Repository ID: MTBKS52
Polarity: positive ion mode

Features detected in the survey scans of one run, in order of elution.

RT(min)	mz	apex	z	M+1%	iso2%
1.03	102.057	1.5e1	-	-	-
1.03	904.071	1.1e1	-	-	-
1.04	314.981	1.6e1	-	-	-
1.05	369.006	1.1e1	-	-	-
1.06	116.040	1.2e1	-	-	-
1.07	130.051	3.8e1	-	-	-
1.07	494.022	1.1e1	-	-	-
1.07	321.964	2.4e1	-	-	-
1.07	128.957	1.4e1	-	-	-
1.08	189.048	1.0e1	-	-	-
1.09	102.054	8.1e0	-	-	-
1.09	460.203	7.1e0	-	-	-
1.10	332.164	5.1e0	-	-	-
1.11	396.039	2.7e1	-	-	-
1.11	141.961	2.2e1	-	-	-
1.11	286.927	1.2e1	-	-	-
1.12	113.025	1.0e1	-	-	-
1.12	172.984	6.1e0	-	-	-
1.12	545.128	6.1e0	-	-	-
1.12	280.948	1.3e1	-	-	-
1.12	306.009	1.1e1	-	-	-
1.13	205.956	2.4e1	-	-	-
1.13	324.972	1.5e1	-	-	-
1.14	365.107	3.1e1	-	-	-
1.14	258.112	9.1e0	-	-	-
1.14	177.967	6.1e0	-	-	-
1.15	169.020	3.2e1	-	-	-
1.15	276.005	1.6e1	-	-	-
1.15	143.036	1.5e1	-	-	-
1.15	141.019	7.1e0	-	-	-
1.15	297.090	7.1e0	-	-	-
1.17	130.055	3.7e1	-	-	-
1.17	363.012	3.3e1	-	-	-
1.18	244.996	1.4e1	-	-	-
1.18	175.119	5.1e0	-	-	-
1.19	139.039	5.6e0	-	-	-
1.21	102.060	9.1e0	-	-	-
1.22	264.025	9.1e0	-	-	-
1.22	107.073	5.1e0	-	-	-
1.23	128.955	1.5e1	-	-	-
1.23	138.055	9.1e0	-	-	-
1.23	115.041	1.3e1	-	-	-
1.25	277.111	2.8e1	-	-	-
1.25	397.058	8.1e0	-	-	-
1.25	179.072	7.1e0	-	-	-
1.26	145.966	1.6e1	-	-	-
1.26	114.969	5.4e0	-	-	-
1.27	185.984	8.5e0	-	-	-
1.27	105.107	5.1e0	-	-	-
1.28	101.026	1.3e1	-	-	-
1.28	129.019	9.1e0	-	-	-
1.28	139.031	5.1e0	-	-	-
1.29	189.038	1.5e1	-	-	-
1.29	130.968	1.4e1	-	-	-
1.29	131.934	5.1e0	-	-	-
1.30	217.959	1.6e1	-	-	-
1.30	110.014	5.1e0	-	-	-
1.31	152.060	3.1e1	-	-	-
1.31	143.042	8.1e0	-	-	-
1.32	386.031	2.9e1	-	-	-
1.32	260.975	1.0e1	-	-	-
1.34	124.041	2.1e1	-	-	-
1.34	143.962	1.7e1	-	-	-
1.35	247.043	1.0e1	-	-	-
1.36	155.005	1.8e1	-	-	-
1.37	242.993	3.3e1	-	-	-
1.38	101.971	5.5e0	-	-	-
1.39	130.048	2.0e1	-	-	-
1.39	269.977	1.4e1	-	-	-
1.39	147.080	1.3e1	-	-	-
1.40	104.056	2.3e1	-	-	-
1.40	189.044	1.7e1	-	-	-
1.41	115.043	1.2e1	-	-	-
1.41	143.035	1.1e1	-	-	-
1.41	245.004	1.1e1	-	-	-
1.41	290.134	9.1e0	-	-	-
1.44	113.968	3.0e1	-	-	-
1.44	185.959	1.5e1	-	-	-
1.44	127.043	1.0e1	-	-	-
1.45	143.960	1.2e1	-	-	-
1.45	102.092	2.1e1	-	-	-
1.46	461.970	1.1e1	-	-	-
1.46	147.080	7.1e0	-	-	-
1.47	308.093	1.5e1	-	-	-
1.47	333.951	4.1e0	-	-	-
1.48	113.023	3.0e1	-	-	-
1.48	227.024	1.9e1	-	-	-
1.48	134.055	9.1e0	-	-	-
1.48	102.053	6.8e0	-	-	-
1.49	475.955	5.1e0	-	-	-
1.50	125.028	2.6e1	-	-	-
1.50	244.999	1.3e1	-	-	-
1.50	170.015	1.0e1	-	-	-
1.51	449.974	4.1e1	-	-	-
1.51	263.961	3.6e1	-	-	-
1.51	143.038	3.0e1	-	-	-
1.51	145.054	7.1e0	-	-	-
1.51	107.076	7.1e0	-	-	-
1.51	222.062	2.9e1	-	-	-
1.51	431.954	1.6e1	-	-	-
1.51	191.975	5.1e0	-	-	-
1.52	405.991	2.6e1	-	-	-
1.52	134.050	5.1e0	-	-	-
1.53	405.982	2.4e1	-	-	-
1.53	291.965	2.2e1	-	-	-
1.53	409.026	1.8e1	-	-	-
1.53	193.045	1.0e1	-	-	-
1.54	147.034	3.6e1	-	-	-
1.54	201.959	3.3e1	-	-	-
1.54	148.061	2.1e1	-	-	-
1.54	874.947	1.3e1	-	-	-
1.55	348.075	2.5e1	-	-	-
1.55	589.069	1.3e1	-	-	-
1.55	435.983	1.2e1	-	-	-
1.55	446.961	8.0e0	-	-	-
1.56	175.028	3.3e1	-	-	-
1.56	307.083	2.1e1	-	-	-
1.56	140.004	1.6e1	-	-	-
1.56	589.088	1.3e1	-	-	-
1.56	335.947	4.1e1	-	-	-
1.56	215.022	4.1e1	-	-	-
1.56	113.965	1.9e1	-	-	-
1.57	287.979	3.3e1	-	-	-
1.57	158.970	2.3e1	-	-	-
1.57	127.037	6.0e0	-	-	-
1.58	382.023	1.1e1	-	-	-
1.59	183.958	5.1e0	-	-	-
1.62	307.080	2.1e1	-	-	-
1.62	128.953	1.2e1	-	-	-
1.62	145.961	6.8e0	-	-	-
1.63	118.949	5.7e0	-	-	-
1.63	299.948	4.1e0	-	-	-
1.64	329.910	5.1e0	-	-	-
1.65	114.975	7.0e0	-	-	-
1.66	128.958	1.9e1	-	-	-
1.66	166.074	1.3e1	-	-	-
1.66	145.934	8.4e0	-	-	-
1.66	111.976	7.1e0	-	-	-
1.67	129.023	2.4e1	-	-	-
1.67	107.072	5.1e0	-	-	-
1.67	113.970	2.9e1	-	-	-
1.67	189.053	7.9e0	-	-	-
1.67	259.977	7.1e0	-	-	-
1.68	245.002	1.2e1	-	-	-
1.68	161.044	8.1e0	-	-	-
1.68	329.910	5.1e0	-	-	-
1.69	104.112	1.3e1	-	-	-
1.69	128.032	4.1e0	-	-	-
1.70	275.997	1.1e1	-	-	-
1.70	127.042	1.0e1	-	-	-
1.70	120.075	7.1e0	-	-	-
1.72	155.009	2.4e1	-	-	-
1.72	143.961	1.9e1	-	-	-
1.73	185.953	1.8e1	-	-	-
1.73	158.968	3.3e1	-	-	-
1.74	152.078	5.8e0	-	-	-
1.75	157.020	1.0e1	-	-	-
1.75	364.048	8.1e0	-	-	-
1.76	143.036	1.2e1	-	-	-
1.76	145.928	6.4e0	-	-	-
1.77	170.086	2.4e1	-	-	-
1.77	305.976	9.6e0	-	-	-
1.77	139.966	8.6e0	-	-	-
1.78	124.053	3.6e1	-	-	-
1.78	121.068	3.2e1	-	-	-
1.78	335.943	6.1e0	-	-	-
1.79	385.088	3.5e1	-	-	-
1.79	186.961	1.2e1	-	-	-
1.80	172.066	9.1e0	-	-	-
1.80	129.017	9.1e0	-	-	-
1.80	673.181	5.4e0	-	-	-
1.81	313.574	1.9e1	-	-	-
1.83	142.964	7.1e0	-	-	-
1.84	143.963	1.8e1	-	-	-
1.84	159.969	8.1e0	-	-	-
1.85	229.159	3.4e1	-	-	-
1.85	107.073	7.1e0	-	-	-
1.88	166.065	4.3e1	-	-	-
1.88	241.157	4.1e1	-	-	-
1.88	298.570	3.4e1	-	-	-
1.88	152.062	2.5e1	-	-	-
1.88	102.026	9.8e0	-	-	-
1.88	219.064	9.1e0	-	-	-
1.89	113.967	4.4e1	-	-	-
1.89	290.981	3.3e1	-	-	-
1.89	409.087	2.1e1	-	-	-
1.89	361.001	1.9e1	-	-	-
1.89	410.082	7.1e0	-	-	-
1.89	269.162	3.3e1	-	-	-
1.89	261.986	1.7e1	-	-	-
1.89	145.963	1.5e1	-	-	-
1.89	219.054	1.0e1	-	-	-
1.89	117.942	6.8e0	-	-	-
1.89	156.985	4.1e0	-	-	-
1.90	230.161	1.0e1	-	-	-
1.91	159.027	1.3e1	-	-	-
1.91	115.974	8.1e0	-	-	-
1.91	323.083	6.1e0	-	-	-
1.92	128.957	2.5e1	-	-	-
1.92	143.965	1.6e1	-	-	-
